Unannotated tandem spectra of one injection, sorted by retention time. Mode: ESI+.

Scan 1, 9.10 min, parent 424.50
89.060 [71]
133.086 [100]
177.111 [57]
221.138 [23]
384.239 [45]
392.751 [36]
393.251 [18]
404.236 [44]
412.747 [35]
413.248 [27]

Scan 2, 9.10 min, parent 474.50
89.059 [32]
133.085 [58]
147.065 [32]
177.111 [31]
221.085 [31]
341.018 [100]
429.086 [61]
443.283 [47]
445.120 [57]
465.269 [42]

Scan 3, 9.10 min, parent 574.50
89.059 [55]
133.084 [100]
177.111 [50]
545.317 [72]
545.816 [41]
553.832 [95]
554.331 [58]
562.343 [76]
567.330 [96]
567.833 [59]

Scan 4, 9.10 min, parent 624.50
133.085 [62]
597.854 [68]
598.357 [56]
605.285 [65]
606.367 [100]
606.869 [47]
608.383 [57]
610.180 [80]
611.180 [60]
613.333 [52]

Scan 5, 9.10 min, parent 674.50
120.080 [71]
177.087 [62]
253.120 [55]
610.746 [48]
611.242 [42]
652.408 [85]
655.289 [44]
663.269 [100]
663.766 [88]
669.310 [55]

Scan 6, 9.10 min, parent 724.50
177.087 [30]
698.784 [56]
699.286 [49]
699.782 [22]
701.391 [24]
713.330 [31]
717.367 [100]
717.769 [24]
718.370 [33]
719.375 [41]

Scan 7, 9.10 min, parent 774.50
757.361 [18]
758.362 [10]
761.392 [100]
762.399 [37]
763.405 [24]
764.397 [11]
765.456 [5]
767.462 [13]
768.471 [8]
770.222 [5]

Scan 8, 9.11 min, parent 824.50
801.390 [22]
802.395 [10]
803.396 [6]
804.400 [3]
805.420 [100]
806.425 [40]
807.429 [26]
808.435 [10]
809.462 [6]
824.488 [28]

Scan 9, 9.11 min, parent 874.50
851.489 [22]
852.501 [15]
853.029 [16]
853.273 [20]
853.529 [19]
853.779 [11]
857.305 [14]
868.513 [100]
869.517 [45]
870.524 [22]

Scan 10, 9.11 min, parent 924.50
905.553 [66]
908.563 [100]
908.803 [90]
909.059 [76]
909.562 [95]
912.539 [100]
913.554 [66]
914.560 [58]
915.237 [58]
915.559 [58]

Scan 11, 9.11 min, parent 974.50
947.574 [41]
951.486 [79]
952.552 [61]
956.571 [100]
957.536 [82]
958.548 [58]
959.568 [63]
961.552 [59]
962.552 [44]
972.359 [68]

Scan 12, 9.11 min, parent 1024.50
997.616 [46]
1001.593 [69]
1009.256 [49]
1009.507 [80]
1016.579 [47]
1018.595 [100]
1019.592 [83]
1020.623 [45]
1021.301 [51]
1024.508 [50]

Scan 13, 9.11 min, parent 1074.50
1053.266 [45]
1053.760 [45]
1058.624 [45]
1062.637 [100]
1063.007 [49]
1063.313 [51]
1063.644 [42]
1067.584 [79]
1071.448 [47]
1072.434 [50]

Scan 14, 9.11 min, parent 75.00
53.003 [18]
53.039 [9]
55.054 [5]
56.052 [5]
59.051 [100]
60.050 [6]
61.031 [14]
69.044 [21]
70.067 [18]
72.081 [5]

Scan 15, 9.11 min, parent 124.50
58.065 [56]
59.049 [10]
59.073 [17]
65.039 [7]
72.082 [12]
73.066 [10]
79.054 [7]
91.055 [8]
118.086 [100]
121.028 [8]

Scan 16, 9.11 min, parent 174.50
73.063 [40]
91.053 [31]
107.047 [39]
133.064 [33]
135.044 [91]
149.022 [100]
162.054 [31]
162.114 [69]
163.040 [52]
163.126 [33]

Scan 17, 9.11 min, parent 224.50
59.049 [29]
73.065 [100]
118.063 [35]
130.065 [43]
131.108 [29]
149.023 [67]
165.055 [32]
205.161 [97]
207.162 [84]
219.056 [46]

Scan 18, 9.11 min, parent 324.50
112.895 [75]
199.170 [54]
263.108 [54]
269.138 [49]
295.216 [90]
301.136 [100]
317.105 [83]
317.195 [51]
319.136 [52]
321.141 [66]

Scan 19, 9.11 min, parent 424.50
89.059 [74]
133.086 [100]
177.112 [51]
384.235 [48]
392.752 [49]
393.249 [29]
404.234 [42]
412.749 [45]
413.253 [23]
415.249 [21]

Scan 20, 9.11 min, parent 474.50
133.087 [43]
341.019 [100]
342.021 [29]
369.125 [27]
429.091 [39]
430.094 [26]
443.287 [31]
445.123 [92]
446.124 [35]
465.277 [36]

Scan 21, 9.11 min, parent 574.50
89.058 [51]
133.084 [100]
177.111 [42]
545.316 [57]
545.817 [43]
553.828 [75]
554.330 [46]
562.343 [60]
567.328 [90]
567.830 [63]

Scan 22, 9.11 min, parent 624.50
133.086 [68]
355.068 [48]
597.855 [74]
598.358 [54]
605.279 [91]
606.368 [100]
606.877 [60]
608.384 [72]
610.184 [68]
611.186 [58]

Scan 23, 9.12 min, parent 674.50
120.079 [100]
177.086 [97]
253.117 [65]
611.241 [64]
652.406 [92]
654.756 [52]
655.296 [58]
663.265 [86]
663.767 [77]
669.309 [71]

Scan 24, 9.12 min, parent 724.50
177.086 [36]
698.787 [46]
699.285 [33]
701.387 [26]
709.775 [32]
713.331 [39]
717.367 [100]
717.765 [28]
718.364 [30]
719.390 [49]

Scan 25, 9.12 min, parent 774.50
133.086 [4]
757.365 [20]
758.367 [8]
761.396 [100]
762.401 [37]
763.410 [25]
764.400 [16]
767.467 [14]
768.473 [7]
769.472 [6]

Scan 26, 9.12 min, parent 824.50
801.390 [22]
802.393 [11]
803.382 [6]
805.418 [100]
806.421 [39]
807.436 [24]
808.441 [9]
809.452 [4]
821.255 [3]
821.508 [4]

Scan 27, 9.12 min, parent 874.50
850.487 [13]
851.484 [27]
852.494 [19]
853.024 [13]
853.278 [15]
853.525 [18]
853.776 [16]
868.512 [100]
869.514 [49]
870.516 [21]

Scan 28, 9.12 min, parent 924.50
902.801 [81]
906.545 [66]
908.561 [81]
908.809 [69]
909.314 [68]
909.563 [95]
912.559 [100]
913.550 [68]
914.559 [81]
918.544 [65]

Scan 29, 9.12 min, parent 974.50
950.563 [60]
951.552 [68]
951.917 [60]
952.560 [68]
955.571 [58]
956.555 [100]
957.558 [85]
958.570 [64]
961.548 [53]
972.350 [53]

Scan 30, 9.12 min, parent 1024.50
1001.571 [66]
1002.583 [49]
1003.583 [66]
1012.306 [54]
1013.592 [53]
1017.519 [52]
1018.597 [100]
1019.606 [62]
1020.609 [55]
1022.251 [45]

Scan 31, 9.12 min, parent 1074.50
1053.013 [41]
1053.517 [39]
1062.617 [100]
1062.997 [32]
1063.298 [36]
1063.641 [38]
1064.010 [33]
1067.574 [93]
1068.585 [62]
1072.416 [35]

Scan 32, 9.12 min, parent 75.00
53.001 [6]
53.036 [5]
58.027 [9]
59.049 [100]
60.050 [7]
60.079 [11]
61.036 [21]
67.052 [7]
69.042 [23]
73.062 [6]

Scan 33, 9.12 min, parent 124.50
55.051 [8]
58.064 [59]
59.049 [15]
59.071 [19]
65.037 [18]
73.063 [17]
114.089 [8]
118.085 [100]
121.027 [13]
121.081 [9]

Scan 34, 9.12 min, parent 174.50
105.032 [50]
120.079 [34]
133.060 [37]
135.042 [85]
135.095 [32]
149.021 [100]
157.086 [38]
162.111 [73]
163.041 [56]
170.095 [50]

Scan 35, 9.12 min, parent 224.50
59.049 [40]
73.065 [100]
118.065 [34]
130.065 [30]
131.105 [42]
149.023 [70]
205.159 [73]
207.160 [59]
219.058 [44]
220.182 [29]

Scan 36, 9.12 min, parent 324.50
133.082 [52]
197.924 [41]
255.144 [51]
283.106 [37]
301.133 [100]
307.251 [52]
313.156 [42]
315.134 [47]
317.118 [72]
317.189 [46]

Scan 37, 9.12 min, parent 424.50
89.059 [83]
133.086 [100]
177.111 [54]
221.140 [26]
384.237 [49]
392.750 [36]
393.249 [24]
404.235 [34]
412.745 [32]
415.264 [21]

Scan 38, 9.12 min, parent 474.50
89.061 [43]
133.086 [55]
341.021 [100]
342.023 [41]
429.087 [64]
443.284 [54]
445.119 [98]
453.210 [48]
457.272 [42]
465.276 [45]

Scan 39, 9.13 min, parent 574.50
89.058 [50]
133.084 [100]
177.111 [48]
545.312 [58]
553.831 [72]
554.331 [51]
562.340 [64]
562.845 [41]
567.327 [92]
567.829 [54]

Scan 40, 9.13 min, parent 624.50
133.085 [88]
355.069 [75]
597.848 [86]
598.354 [70]
605.283 [86]
606.371 [100]
606.870 [70]
608.381 [69]
610.179 [99]
619.875 [82]

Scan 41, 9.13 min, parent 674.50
120.080 [99]
177.087 [94]
253.119 [63]
611.246 [58]
652.413 [64]
654.764 [52]
657.335 [53]
663.269 [100]
663.765 [81]
669.305 [92]

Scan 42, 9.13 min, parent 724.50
177.087 [38]
698.787 [51]
699.287 [52]
699.792 [35]
713.333 [40]
717.368 [100]
717.767 [33]
718.271 [28]
718.363 [39]
719.387 [36]

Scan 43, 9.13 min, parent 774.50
133.086 [4]
757.365 [18]
758.363 [6]
759.377 [4]
761.394 [100]
762.397 [34]
763.409 [24]
764.402 [11]
767.462 [13]
768.471 [7]

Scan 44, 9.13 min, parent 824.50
801.388 [21]
802.386 [10]
803.383 [5]
805.418 [100]
806.418 [37]
807.425 [25]
808.437 [10]
811.489 [5]
812.495 [3]
821.502 [4]

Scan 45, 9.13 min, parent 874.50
850.451 [31]
851.457 [57]
852.477 [35]
853.273 [15]
853.517 [34]
853.772 [15]
857.305 [14]
868.508 [100]
869.509 [52]
870.513 [23]

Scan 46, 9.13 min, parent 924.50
905.548 [53]
905.816 [56]
908.557 [60]
908.806 [79]
909.063 [82]
909.571 [64]
912.540 [100]
915.565 [65]
917.532 [50]
920.055 [50]

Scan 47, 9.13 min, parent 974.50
952.262 [67]
952.574 [60]
952.921 [54]
956.302 [56]
956.558 [56]
957.566 [100]
958.562 [70]
963.575 [62]
971.356 [68]
972.353 [85]

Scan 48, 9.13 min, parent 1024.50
1001.586 [89]
1003.594 [61]
1006.596 [65]
1009.491 [63]
1011.578 [70]
1014.522 [70]
1015.503 [73]
1018.600 [65]
1019.586 [100]
1020.963 [65]

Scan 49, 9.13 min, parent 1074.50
1053.005 [41]
1053.265 [41]
1053.539 [60]
1059.258 [45]
1062.622 [100]
1063.635 [49]
1063.991 [46]
1067.575 [90]
1068.592 [74]
1071.418 [54]

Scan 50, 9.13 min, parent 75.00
53.000 [10]
56.050 [6]
58.066 [6]
59.050 [100]
60.044 [10]
61.035 [18]
65.040 [4]
69.046 [21]
72.041 [5]
72.079 [5]

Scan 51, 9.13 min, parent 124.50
58.065 [58]
59.049 [16]
59.073 [21]
65.039 [10]
72.081 [11]
73.066 [22]
114.068 [11]
118.087 [100]
119.090 [9]
121.031 [9]

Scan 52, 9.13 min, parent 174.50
77.037 [35]
105.032 [83]
105.067 [35]
117.070 [30]
130.069 [30]
133.065 [31]
135.044 [100]
149.023 [55]
162.112 [85]
163.041 [42]

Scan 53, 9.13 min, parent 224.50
59.050 [39]
73.065 [100]
130.066 [24]
131.108 [30]
149.024 [49]
165.055 [19]
188.073 [17]
205.159 [62]
207.160 [38]
219.058 [29]

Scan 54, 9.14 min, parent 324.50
131.073 [51]
133.087 [69]
199.174 [48]
285.123 [51]
301.138 [100]
304.216 [45]
305.169 [63]
307.141 [45]
315.133 [52]
317.118 [61]

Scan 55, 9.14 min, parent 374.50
89.058 [79]
133.084 [100]
149.021 [51]
177.110 [72]
221.137 [25]
266.997 [28]
355.070 [52]
362.222 [47]
370.736 [22]
371.236 [26]

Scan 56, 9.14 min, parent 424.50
89.059 [57]
133.086 [100]
177.112 [59]
384.237 [30]
392.748 [29]
404.229 [27]
406.250 [30]
412.749 [24]
414.764 [51]
415.261 [34]

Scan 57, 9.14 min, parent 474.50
133.085 [63]
341.019 [87]
342.018 [39]
429.089 [73]
443.293 [50]
445.120 [100]
446.127 [37]
447.122 [39]
453.219 [39]
465.270 [53]

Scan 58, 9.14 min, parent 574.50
89.058 [51]
133.084 [100]
177.111 [44]
545.320 [64]
553.833 [62]
554.333 [43]
562.345 [60]
564.312 [53]
567.330 [85]
567.832 [65]

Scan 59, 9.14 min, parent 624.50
133.086 [90]
589.344 [52]
597.861 [69]
605.290 [62]
606.371 [100]
608.388 [67]
610.187 [70]
611.198 [55]
619.873 [96]
620.370 [56]

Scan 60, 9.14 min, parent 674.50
120.081 [72]
177.087 [70]
253.122 [53]
497.204 [38]
652.408 [88]
654.767 [38]
663.263 [100]
663.765 [81]
664.268 [54]
669.310 [40]

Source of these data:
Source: Homo sapiens
Acquired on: TripleTOF 5600+
Sample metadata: clinical group: NASH with hepatocellular carcinoma; method: SWATH positive mode; material: serum
Data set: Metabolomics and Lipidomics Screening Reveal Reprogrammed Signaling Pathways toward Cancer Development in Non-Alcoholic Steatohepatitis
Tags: NASH, HCC, Cancer, Metabolomics
MassIVE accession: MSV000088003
